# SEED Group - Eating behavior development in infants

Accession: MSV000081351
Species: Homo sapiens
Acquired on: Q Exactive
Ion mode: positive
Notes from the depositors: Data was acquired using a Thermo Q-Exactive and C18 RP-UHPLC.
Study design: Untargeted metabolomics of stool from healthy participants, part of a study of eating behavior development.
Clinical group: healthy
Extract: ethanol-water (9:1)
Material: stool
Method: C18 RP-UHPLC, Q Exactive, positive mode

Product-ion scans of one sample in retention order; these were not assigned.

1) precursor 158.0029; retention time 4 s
{"mass_to_charge": [55.935,78.997,97.008,106.992,125.003,128.951,135.945,146.961],
 "RelativeIntensity": [87,106,431,510,999,102,47,53]}

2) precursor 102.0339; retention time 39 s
{"mass_to_charge": [55.055,56.965,60.045,70.013,79.018,84.960,88.023],
 "RelativeIntensity": [41,999,36,105,527,98,210]}

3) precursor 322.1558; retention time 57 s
{"mass_to_charge": [159.028,233.126,303.141,304.144,305.147,322.156],
 "RelativeIntensity": [46,30,999,307,37,169]}

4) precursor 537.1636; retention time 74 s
{"mass_to_charge": [86.096,138.055,205.046,225.044,239.022,239.060,243.054,253.112,257.033,261.063,275.093,281.071,293.106,299.080,319.086,337.095,355.106,356.114,373.070,373.117,374.121,391.128,470.446,537.168],
 "RelativeIntensity": [39,97,54,37,105,32,311,120,41,54,32,80,147,96,148,348,352,32,41,999,33,346,31,153]}

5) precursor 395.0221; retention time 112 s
{"mass_to_charge": [86.096,203.053,218.997,227.199,233.011,235.999,236.092,237.007,251.022,253.001,254.010,254.102,255.017,256.020,269.033,270.036,272.020,273.028,287.043,288.047,292.048,310.061,330.979,338.869,348.990,366.862,367.000,372.007,384.873],
 "RelativeIntensity": [32,43,39,44,102,152,151,525,350,98,527,41,672,33,999,39,164,140,493,35,136,58,128,47,315,95,94,38,47]}

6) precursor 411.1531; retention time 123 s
{"mass_to_charge": [163.028,189.043,207.054,233.069,251.080,259.085,277.095,321.122,365.148,366.152],
 "RelativeIntensity": [56,70,128,228,101,43,171,146,999,79]}

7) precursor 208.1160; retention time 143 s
{"mass_to_charge": [70.065,84.081,84.960,86.096,102.970,112.076,129.102,141.048,143.997,161.107,162.111,163.061,174.985,179.117,184.969,185.074,203.938,208.116],
 "RelativeIntensity": [31,47,142,40,31,40,37,47,40,999,192,121,68,33,265,181,32,754]}

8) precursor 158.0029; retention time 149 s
{"mass_to_charge": [78.997,97.008,106.992,125.002],
 "RelativeIntensity": [80,440,426,999]}

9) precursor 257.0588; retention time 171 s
{"mass_to_charge": [56.965,85.028,86.096,211.028,229.039,234.952,252.962],
 "RelativeIntensity": [111,81,34,182,133,999,47]}

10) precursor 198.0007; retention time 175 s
{"mass_to_charge": [106.992,125.002,156.974,158.003,174.985,176.013,179.990,198.001],
 "RelativeIntensity": [62,140,84,67,999,36,41,345]}

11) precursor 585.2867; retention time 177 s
{"mass_to_charge": [70.066,163.027,193.065,207.054,233.070,277.094,293.142,485.303,486.305,526.292,585.289],
 "RelativeIntensity": [7,9,10,10,20,11,12,21,7,19,999]}

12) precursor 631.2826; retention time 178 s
{"mass_to_charge": [89.060,119.002,145.017,163.028,181.038,189.043,207.054,233.070,251.080,259.085,277.095,303.110,321.122,347.138,365.149,391.164,409.175,435.190,541.253,585.279,586.283],
 "RelativeIntensity": [31,42,49,245,47,212,411,710,345,73,554,75,198,81,92,70,38,34,83,999,119]}

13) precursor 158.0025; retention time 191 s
{"mass_to_charge": [78.997,97.008,106.992,125.002],
 "RelativeIntensity": [76,432,437,999]}

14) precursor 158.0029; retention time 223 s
{"mass_to_charge": [78.997,97.008,106.992,125.002],
 "RelativeIntensity": [89,444,443,999]}

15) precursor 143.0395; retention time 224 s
{"mass_to_charge": [56.965,70.013,78.997,79.018,84.960,88.023,97.008,98.096,102.013,102.970,113.964,120.024,120.981,138.034],
 "RelativeIntensity": [123,161,40,999,778,462,192,36,57,177,35,822,76,39]}

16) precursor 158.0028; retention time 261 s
{"mass_to_charge": [78.997,97.008,106.992,125.002],
 "RelativeIntensity": [74,422,424,999]}

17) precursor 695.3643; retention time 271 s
{"mass_to_charge": [73.029,208.097,252.123,264.123,280.117,281.121,301.154,343.165,387.191],
 "RelativeIntensity": [402,131,262,39,999,73,41,58,33]}

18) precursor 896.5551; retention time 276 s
{"mass_to_charge": [79.054,81.034,81.070,83.049,91.054,93.070,95.049,95.085,105.070,121.101,131.085,145.101,147.117,213.164,227.143,235.148,243.138,245.153,253.159,271.169,285.184,307.241,317.226,335.236,353.248,354.251,357.279,358.282,371.258,372.262,389.269,390.272,392.316,407.279,408.283,424.306],
 "RelativeIntensity": [48,84,46,43,32,37,32,46,36,36,37,33,31,32,35,48,131,86,77,152,32,125,82,314,999,99,390,39,416,38,621,60,110,475,44,107]}

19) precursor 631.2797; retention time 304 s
{"mass_to_charge": [89.060,124.075,180.102,181.105,222.044,224.059,225.185,240.054,254.070,303.169,329.117,341.123,347.128,348.131,359.128,365.139,508.212,631.281],
 "RelativeIntensity": [38,36,366,30,61,43,38,119,53,84,276,63,999,76,104,185,71,152]}

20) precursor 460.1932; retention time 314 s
{"mass_to_charge": [337.112,373.135,391.146,392.150,396.152,409.157,414.162],
 "RelativeIntensity": [34,194,999,80,55,91,155]}

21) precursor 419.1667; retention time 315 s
{"mass_to_charge": [337.112,364.131,373.136,374.138,382.141,391.146,392.150,409.157,414.162],
 "RelativeIntensity": [50,33,461,33,40,999,78,100,49]}

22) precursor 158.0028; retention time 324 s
{"mass_to_charge": [78.997,97.008,106.992,112.112,125.003],
 "RelativeIntensity": [74,427,416,41,999]}

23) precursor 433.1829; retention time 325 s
{"mass_to_charge": [351.128,369.140,378.146,387.151,387.653,388.153,396.156,405.162,406.165,423.172,428.178],
 "RelativeIntensity": [72,77,111,693,119,64,35,999,87,96,47]}

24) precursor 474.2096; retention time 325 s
{"mass_to_charge": [351.128,369.140,387.151,405.162,406.165,410.167,423.172,428.178],
 "RelativeIntensity": [47,42,336,999,68,57,75,131]}

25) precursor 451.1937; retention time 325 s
{"mass_to_charge": [387.151,405.162,406.165,410.167,423.173,428.180,446.191],
 "RelativeIntensity": [227,999,77,38,111,149,53]}

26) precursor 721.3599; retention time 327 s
{"mass_to_charge": [79.054,81.034,89.060,133.086,232.979,250.990,351.129,387.152,405.162,406.166,423.173,447.187,583.350,601.360,699.330],
 "RelativeIntensity": [31,31,56,37,46,75,37,248,999,63,97,37,62,146,36]}

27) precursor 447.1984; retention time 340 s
{"mass_to_charge": [95.086,249.184,365.144,383.156,392.162,392.663,401.167,401.669,402.171,419.178,420.181,437.188,442.193],
 "RelativeIntensity": [37,39,86,149,98,34,884,46,80,999,87,96,42]}

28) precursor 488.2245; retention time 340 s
{"mass_to_charge": [85.027,231.174,291.195,365.143,383.156,401.167,402.170,419.178,420.181,424.183,437.188,442.194],
 "RelativeIntensity": [40,79,35,60,77,602,53,999,87,56,88,104]}

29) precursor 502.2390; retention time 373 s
{"mass_to_charge": [89.060,379.160,397.172,415.183,416.186,433.193,438.198],
 "RelativeIntensity": [37,60,177,999,75,293,35]}

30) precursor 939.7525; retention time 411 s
{"mass_to_charge": [321.210,339.221,340.224,357.231,358.235,375.242,639.487,640.491],
 "RelativeIntensity": [424,999,67,689,52,44,246,37]}

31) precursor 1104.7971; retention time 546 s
{"mass_to_charge": [81.070,89.060,95.086,199.169,227.201,228.204,255.232],
 "RelativeIntensity": [33,52,38,299,999,45,251]}

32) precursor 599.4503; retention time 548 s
{"mass_to_charge": [287.146,599.447],
 "RelativeIntensity": [8,999]}
